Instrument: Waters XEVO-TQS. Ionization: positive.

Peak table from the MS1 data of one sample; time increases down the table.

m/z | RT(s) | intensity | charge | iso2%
657.426 | 505 | 7.0e7 | - | -
657.490 | 505 | 6.6e7 | - | -
521.510 | 505 | 5.2e7 | - | -
499.486 | 505 | 5.2e7 | - | -
499.422 | 505 | 5.2e7 | - | -
521.253 | 505 | 4.8e7 | - | -
499.294 | 505 | 4.8e7 | - | -
551.536 | 505 | 4.7e7 | - | -
655.890 | 505 | 4.7e7 | - | -
543.277 | 505 | 4.4e7 | - | -
565.493 | 507 | 4.2e7 | - | -
521.125 | 507 | 4.1e7 | - | -
397.430 | 509 | 7.8e7 | - | -
396.982 | 509 | 6.8e7 | - | -
396.918 | 509 | 6.5e7 | - | -
397.238 | 511 | 8.4e7 | - | -
397.302 | 511 | 8.2e7 | - | -
397.174 | 511 | 7.8e7 | - | -
397.110 | 511 | 7.7e7 | - | -
397.558 | 511 | 6.5e7 | - | -
396.854 | 511 | 5.9e7 | - | -
396.790 | 511 | 4.6e7 | - | -
804.926 | 511 | 4.0e7 | - | -
144.376 | 513 | 8.1e7 | - | -
804.670 | 513 | 5.5e7 | - | -
803.966 | 513 | 5.1e7 | - | -
543.341 | 513 | 5.1e7 | - | -
521.638 | 513 | 4.7e7 | - | -
804.734 | 513 | 4.7e7 | - | -
805.246 | 513 | 4.5e7 | - | -
521.574 | 513 | 4.5e7 | - | -
805.182 | 513 | 4.4e7 | - | -
100.124 | 513 | 4.3e7 | - | -
521.189 | 513 | 4.2e7 | - | -
805.374 | 513 | 4.1e7 | - | -
521.702 | 513 | 4.1e7 | - | -
804.798 | 513 | 4.0e7 | - | -
521.445 | 515 | 5.7e7 | - | -
521.381 | 515 | 5.2e7 | - | -
715.940 | 515 | 5.1e7 | - | -
